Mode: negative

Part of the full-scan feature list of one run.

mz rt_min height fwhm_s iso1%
84.008 20.51 1.1e6 17 -
143.106 20.58 1.5e6 125 -
194.951 20.65 1.1e5 298 -
96.959 20.83 1.7e5 9 -
172.969 21.15 3.2e5 314 -
84.008 21.22 9.7e5 8 -
106.040 21.29 6.9e5 36 4
125.034 21.29 1.4e5 263 -
122.034 21.29 1.3e5 40 -
134.034 21.29 1.3e5 44 -
148.050 21.29 1.2e5 36 -
109.039 21.32 5.1e5 339 -
136.050 21.32 1.3e5 23 -
87.044 21.36 5.5e5 15 -
130.086 21.39 1.2e6 121 -
84.008 21.50 9.6e5 15 -
129.091 21.53 6.4e5 104 -
107.035 21.57 1.1e5 40 -
152.045 21.57 8.5e4 30 -
132.055 21.60 1.2e5 53 -
154.958 21.74 1.2e5 260 -
84.008 21.82 8.9e5 21 -
94.992 21.96 1.1e6 343 -
84.008 21.96 8.4e5 11 -
136.050 22.03 1.7e5 43 -
107.024 22.03 1.3e5 15 -
328.924 22.07 2.2e5 251 -
254.918 22.07 1.3e5 298 -
84.008 22.31 8.7e5 21 -
120.971 22.35 3.9e5 321 -
136.050 22.38 1.5e5 30 -
74.992 22.42 1.2e5 256 -
239.139 22.42 8.2e4 391 -
176.934 22.49 1.9e5 230 -
154.971 22.53 7.6e4 106 -
250.947 22.56 2.6e5 240 -
95.024 22.63 1.0e5 320 -
114.950 22.67 1.1e5 171 -
84.008 22.70 8.5e5 19 -
130.945 22.74 1.3e5 260 -
90.970 22.81 4.0e5 376 -
156.942 22.81 1.2e5 315 -
110.034 22.88 1.1e5 171 -
206.045 22.88 1.1e5 152 -
330.027 22.92 2.9e5 16 -
352.094 22.92 2.5e5 10 -
122.992 22.92 7.7e4 13 -
165.019 22.95 1.5e6 16 10
232.036 22.95 1.4e6 10 -
166.014 22.95 1.0e6 12 -
242.021 22.95 9.2e5 16 -
249.052 22.95 4.6e5 14 -
325.183 22.95 3.2e5 16 -
265.147 22.95 3.1e5 12 -
338.053 22.95 3.0e5 12 -
170.017 22.95 2.3e5 6 -
235.120 22.95 2.0e5 17 -
264.034 22.95 1.8e5 8 -
406.900 22.95 1.7e5 191 -
296.043 22.95 1.6e5 10 -
159.001 22.95 1.6e5 25 -
221.154 22.95 1.3e5 15 -
253.216 22.95 1.2e5 8 -
311.167 22.98 8.0e5 16 -
390.048 22.98 5.1e5 12 -
80.964 22.98 4.2e5 266 -
305.032 22.98 4.1e5 22 -
361.094 22.98 4.1e5 10 -
299.042 22.98 3.9e5 35 -
233.153 22.98 3.8e5 112 -
142.014 22.98 3.1e5 8 -
297.152 22.98 3.0e5 10 -
242.031 22.98 3.0e5 13 -
277.183 22.98 2.2e5 14 -
273.088 22.98 2.1e5 10 -
220.036 22.98 1.9e5 25 -
172.956 22.98 1.7e5 20 -
248.020 22.98 1.3e5 6 -
351.037 23.01 1.4e6 13 19
149.999 23.01 5.8e5 9 -
377.016 23.01 4.4e5 9 -
149.987 23.01 4.4e5 27 -
213.017 23.01 4.0e5 13 -
271.048 23.01 3.5e5 7 -
119.000 23.01 3.4e5 11 -
165.039 23.01 3.1e5 63 -
114.008 23.01 3.0e5 8 -
291.199 23.01 2.7e5 10 -
149.975 23.01 2.2e5 13 -
235.169 23.01 2.2e5 85 -
278.042 23.01 2.0e5 21 -
149.059 23.01 1.4e5 23 -
93.000 23.01 1.1e5 58 -
266.021 23.04 1.8e6 10 -
174.505 23.04 1.3e6 10 -
376.032 23.04 6.8e5 11 -
247.036 23.04 6.6e5 11 -
337.021 23.04 5.1e5 10 -
149.987 23.04 4.6e5 43 -
118.007 23.04 3.0e5 15 -
347.053 23.04 2.6e5 13 -
232.026 23.04 2.1e5 20 -
293.032 23.04 2.0e5 14 -
310.010 23.04 1.7e5 10 -
152.011 23.04 1.6e5 37 -
160.075 23.04 1.5e5 12 -
92.024 23.04 1.4e5 18 -
275.042 23.04 1.4e5 23 -
270.037 23.04 1.3e5 10 -
228.015 23.07 7.9e5 11 -
263.031 23.07 5.8e5 10 -
156.030 23.07 5.7e5 12 -
180.017 23.07 5.4e5 15 -
160.507 23.07 4.3e5 10 -
266.042 23.07 4.3e5 12 -
157.014 23.07 4.2e5 12 -
187.512 23.07 3.8e5 10 -
160.998 23.07 2.6e5 15 -
133.064 23.07 2.0e5 21 -
262.047 23.07 2.0e5 25 -
167.019 23.07 1.8e5 21 -
166.009 23.07 1.6e5 39 -
124.002 23.07 1.6e5 23 -
317.053 23.07 1.5e5 21 -
88.005 23.07 1.3e5 15 -
135.030 23.07 1.2e5 16 -
325.021 23.11 1.6e6 14 -
205.159 23.11 9.8e5 12 -
323.042 23.11 9.7e5 23 18
254.031 23.11 5.7e5 14 -
279.026 23.11 5.5e5 10 -
198.041 23.11 4.6e5 14 -
109.940 23.11 4.3e5 10 -
312.027 23.11 4.0e5 16 -
124.992 23.11 3.1e5 8 -
313.021 23.11 2.5e5 20 -
290.042 23.11 2.2e5 8 -
172.141 23.11 2.0e5 98 -
163.024 23.11 1.8e5 15 -
342.048 23.11 1.8e5 49 -
324.037 23.14 1.4e6 12 14
224.033 23.14 1.4e6 12 -
222.052 23.14 1.3e6 24 16
226.036 23.14 8.3e5 14 -
280.997 23.14 6.4e5 12 -
148.009 23.14 6.0e5 14 -
282.016 23.14 5.1e5 10 -
269.042 23.14 4.7e5 10 -
327.037 23.14 4.5e5 12 -
225.023 23.14 2.8e5 25 -
237.004 23.14 1.8e5 24 -
90.008 23.14 1.5e5 41 -
184.937 23.14 1.2e5 17 -
256.037 23.17 9.6e5 10 -
162.006 23.17 8.5e5 12 -
273.016 23.17 7.5e5 16 31
243.015 23.17 6.0e5 18 -
124.993 23.17 3.3e5 14 -
138.939 23.17 2.7e5 21 -
325.011 23.17 2.2e5 8 -
315.037 23.17 2.2e5 49 -
194.520 23.17 1.7e5 14 -
250.144 23.17 1.7e5 87 -
393.059 23.17 1.6e5 45 -
394.042 23.21 1.4e6 14 21
297.027 23.21 1.3e6 10 -
161.509 23.21 8.0e5 10 -
324.026 23.21 4.2e5 12 -
333.026 23.21 4.0e5 20 -
155.509 23.21 4.0e5 14 -
177.012 23.21 3.3e5 14 -
250.529 23.21 3.1e5 10 -
163.111 23.21 2.7e5 10 -
295.021 23.21 2.7e5 24 -
406.042 23.21 2.5e5 16 -
352.032 23.21 2.2e5 12 -
284.031 23.21 2.0e5 27 -
266.031 23.21 1.7e5 51 -
302.042 23.21 1.6e5 51 -
182.520 23.24 1.6e6 14 21
96.008 23.24 2.6e5 78 -
355.032 23.24 2.5e5 12 -
175.014 23.24 2.4e5 16 -
261.029 23.24 1.9e5 27 -
281.032 23.24 1.9e5 16 -
162.954 23.24 1.5e5 31 -
112.998 23.24 1.4e5 18 -
156.019 23.24 1.3e5 18 -
339.037 23.27 1.3e6 24 18
168.003 23.27 9.8e5 49 -
147.511 23.27 4.2e5 16 -
296.031 23.27 4.1e5 14 -
169.516 23.27 2.8e5 16 -
328.069 23.27 2.6e5 14 -
193.025 23.27 2.2e5 27 -
147.019 23.27 1.5e5 14 -
72.008 23.27 1.2e5 24 -
330.037 23.27 1.1e5 16 -
118.007 23.27 1.1e5 18 -
201.075 23.27 9.6e4 12 -
